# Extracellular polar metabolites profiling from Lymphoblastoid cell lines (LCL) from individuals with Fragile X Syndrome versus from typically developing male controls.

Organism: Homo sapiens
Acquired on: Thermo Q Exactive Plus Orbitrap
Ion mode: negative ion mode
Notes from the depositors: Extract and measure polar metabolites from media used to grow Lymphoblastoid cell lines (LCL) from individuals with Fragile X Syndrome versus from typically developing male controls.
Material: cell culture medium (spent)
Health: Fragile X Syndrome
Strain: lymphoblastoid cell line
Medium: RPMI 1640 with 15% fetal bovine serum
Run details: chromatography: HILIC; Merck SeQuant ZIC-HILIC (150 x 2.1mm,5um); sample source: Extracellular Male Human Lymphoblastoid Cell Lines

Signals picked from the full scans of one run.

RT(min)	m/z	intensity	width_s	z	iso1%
12.87	174.078	7.0e4	7	-	-
12.87	301.051	5.2e4	13	-	-
12.87	177.041	4.6e4	7	-	-
12.87	149.035	4.3e4	7	-	-
12.89	199.062	6.1e4	7	-	-
12.89	160.062	5.9e4	6	-	-
12.92	121.028	3.1e5	32	-	-
12.92	129.091	2.0e5	322	-	-
12.92	154.946	6.3e4	39	-	-
12.92	173.095	5.9e4	7	-	-
12.92	162.957	4.3e4	25	-	-
12.94	293.063	1.6e5	34	-	-
12.94	235.079	1.3e5	16	-	-
12.99	136.050	4.1e5	6	-	-
12.99	90.008	4.1e5	12	-	-
12.99	98.023	3.7e5	30	-	-
12.99	93.008	2.3e5	6	-	-
12.99	188.057	1.2e5	6	-	-
12.99	158.046	1.1e5	6	-	-
12.99	166.061	1.1e5	6	-	-
12.99	94.003	1.0e5	6	-	-
12.99	173.095	9.5e4	13	-	-
12.99	191.057	9.5e4	6	-	-
12.99	159.030	9.2e4	4	-	-
12.99	205.072	8.8e4	6	-	-
12.99	211.073	8.6e4	6	-	-
12.99	225.089	8.4e4	3	-	-
12.99	200.093	8.3e4	7	-	-
12.99	161.082	8.2e4	6	-	-
12.99	181.071	7.6e4	9	-	-
12.99	169.051	7.6e4	13	-	-
12.99	135.030	7.5e4	6	-	-
12.99	135.066	7.3e4	6	-	-
12.99	191.093	7.3e4	6	-	-
12.99	203.093	7.2e4	4	-	-
12.99	146.054	7.1e4	6	-	-
12.99	133.059	7.0e4	16	-	-
12.99	172.051	7.0e4	4	-	-
12.99	193.072	6.7e4	13	-	-
12.99	143.035	6.6e4	4	-	-
12.99	204.088	6.6e4	7	-	-
12.99	199.073	6.5e4	4	-	-
12.99	188.093	6.2e4	4	-	-
12.99	226.073	6.2e4	4	-	-
12.99	237.089	6.1e4	4	-	-
12.99	243.100	5.9e4	3	-	-
12.99	158.071	5.8e4	13	-	-
12.99	155.035	5.8e4	7	-	-
12.99	182.046	5.6e4	6	-	-
12.99	230.104	5.5e4	3	-	-
12.99	229.084	5.5e4	3	-	-
12.99	146.045	5.2e4	29	-	-
12.99	255.100	4.8e4	3	-	-
12.99	239.105	4.7e4	3	-	-
12.99	151.061	4.6e4	13	-	-
12.99	218.104	4.5e4	4	-	-
12.99	223.073	4.4e4	4	-	-
12.99	147.055	4.4e4	6	-	-
12.99	95.060	4.3e4	29	-	-
12.99	232.084	4.3e4	4	-	-
13.04	78.958	3.2e5	99	-	-
13.04	369.186	5.4e4	25	-	-
13.06	213.084	1.0e5	36	-	-
13.06	145.086	4.8e4	60	-	-
13.07	543.295	8.1e4	17	-	-
13.08	174.101	2.8e5	23	-	-
13.08	154.061	1.3e5	30	-	-
13.08	619.305	6.0e4	19	-	-
13.08	445.193	4.4e4	22	-	-
13.08	410.212	4.2e4	13	-	-
13.09	273.030	9.5e4	20	-	-
13.11	129.091	2.1e5	44	-	-
13.11	695.440	1.5e5	13	1	25
13.11	96.976	1.5e5	23	-	-
13.11	584.324	9.4e4	15	1	22
13.11	347.216	3.5e5	17	1	12
13.11	370.202	1.6e5	20	1	12
13.13	178.059	2.1e5	33	-	-
13.13	565.294	1.2e5	19	1	22
13.13	236.100	8.2e4	16	-	-
13.16	175.107	8.3e4	17	-	-
13.18	115.075	2.7e5	30	-	-
13.18	90.008	2.5e5	12	-	-
13.18	115.039	2.1e5	63	-	-
13.18	173.097	1.1e5	13	-	-
13.18	146.054	4.4e4	10	-	-
13.18	135.019	4.2e4	10	-	-
13.21	95.979	2.2e5	146	-	-
13.21	231.006	4.7e4	6	-	-
13.23	391.180	9.9e4	29	-	-
13.23	271.081	7.2e4	26	-	-
13.23	211.029	4.4e4	23	-	-
13.25	143.107	3.2e5	73	-	-
13.25	172.957	1.9e5	36	-	-
13.25	259.085	4.8e4	25	-	-
13.25	242.104	4.6e4	14	-	-
13.25	489.158	4.3e4	29	-	-
13.28	121.028	3.0e5	19	-	-
13.28	196.089	4.6e4	30	-	-
13.33	91.029	3.8e5	6	-	-
13.33	91.021	2.2e5	10	-	-
13.35	253.077	6.2e4	25	-	-
13.35	301.051	5.8e4	21	-	-
13.37	121.028	3.2e5	23	-	-
13.37	211.073	4.5e4	15	-	-
13.40	112.039	1.4e5	74	-	-
13.40	199.062	5.9e4	31	-	-
13.40	315.045	4.5e4	16	-	-
13.45	142.040	6.0e4	26	-	-
13.45	158.071	4.7e4	28	-	-
13.50	98.023	4.1e5	12	-	-
13.50	108.019	2.1e5	16	-	-
13.50	90.932	2.1e5	83	-	-
13.50	74.023	1.7e5	127	-	-
13.50	160.062	9.0e4	6	-	-
13.50	94.003	7.2e4	13	-	-
13.50	108.038	6.9e4	39	-	-
13.50	158.035	6.7e4	35	-	-
13.50	110.043	6.4e4	20	-	-
13.50	200.057	6.0e4	15	-	-
13.50	98.035	5.9e4	6	-	-
13.50	164.082	5.8e4	23	-	-
13.50	176.046	5.5e4	45	-	-
13.50	162.030	5.4e4	15	-	-
13.50	135.019	5.2e4	22	-	-
13.50	220.083	4.6e4	6	-	-
13.50	135.066	4.6e4	13	-	-
13.50	215.093	4.4e4	15	-	-
13.50	203.057	4.4e4	28	-	-
13.50	151.061	4.3e4	10	-	-
13.52	112.936	1.2e5	16	-	-
13.52	214.073	9.5e4	22	-	-
13.52	159.030	5.6e4	38	-	-
13.52	176.082	4.6e4	7	-	-
13.52	172.051	4.3e4	25	-	-
13.57	115.039	1.9e5	20	-	-
13.57	118.932	5.3e4	38	-	-
13.59	147.030	7.7e4	32	-	-
13.59	225.089	7.6e4	6	-	-
13.62	187.119	1.1e5	20	-	-
13.64	98.023	3.9e5	19	-	-
13.64	91.029	3.5e5	4	1	6
13.64	143.107	3.0e5	16	1	11
13.64	136.050	2.7e5	10	-	-
13.64	135.067	4.5e4	6	-	-
13.67	90.932	1.8e5	7	-	-
13.74	91.029	3.0e5	6	-	-
13.76	136.948	4.9e4	110	-	-
13.76	178.062	4.4e4	7	-	-
13.79	115.075	2.8e5	16	-	-
13.79	90.932	2.0e5	6	-	-
13.81	121.028	3.2e5	16	1	8
13.81	129.091	2.2e5	7	-	-
13.88	241.084	6.1e4	3	-	-
13.88	232.084	5.2e4	3	-	-
13.88	118.950	4.3e4	124	-	-
13.91	133.040	1.4e5	18	-	-
13.91	96.976	1.3e5	9	-	-
13.91	183.067	9.5e4	9	-	-
13.91	119.060	6.7e4	9	-	-
13.91	162.030	5.0e4	9	-	-
13.93	134.894	2.9e5	39	-	-
13.93	214.073	1.1e5	15	-	-
13.93	225.089	7.7e4	10	-	-
13.93	200.057	7.5e4	7	-	-
13.93	89.013	6.7e4	9	-	-
13.93	161.082	6.3e4	16	-	-
13.93	226.073	5.9e4	6	-	-
13.93	204.088	5.2e4	15	-	-
13.93	158.071	4.8e4	18	-	-
13.96	134.035	3.8e5	16	-	-
13.96	136.051	3.8e5	10	-	-
13.96	92.024	3.4e5	10	-	-
13.96	107.024	2.6e5	9	-	-
13.96	175.062	2.6e5	15	-	-
13.96	81.044	2.5e5	77	-	-
13.96	147.067	2.3e5	10	-	-
13.96	108.019	2.3e5	9	-	-
13.96	150.066	2.3e5	12	-	-
13.96	82.040	2.2e5	105	-	-
13.96	121.040	2.1e5	16	-	-
13.96	107.043	2.0e5	15	-	-
13.96	90.932	2.0e5	15	-	-
13.96	187.062	1.9e5	9	-	-
13.96	189.077	1.8e5	16	-	-
13.96	160.051	1.8e5	10	-	-
13.96	149.046	1.8e5	10	-	-
13.96	93.008	1.7e5	9	-	-
13.96	172.062	1.7e5	9	-	-
13.96	173.046	1.3e5	16	-	-
13.96	146.035	1.3e5	16	-	-
13.96	116.024	1.2e5	9	-	-
13.96	201.078	1.2e5	9	-	-
13.96	216.089	1.2e5	16	-	-
13.96	158.046	1.1e5	10	-	-
13.96	190.073	1.1e5	15	-	-
13.96	184.062	1.1e5	16	-	-
13.96	120.019	1.0e5	9	-	-
13.96	164.046	1.0e5	9	-	-
13.96	135.030	9.3e4	9	-	-
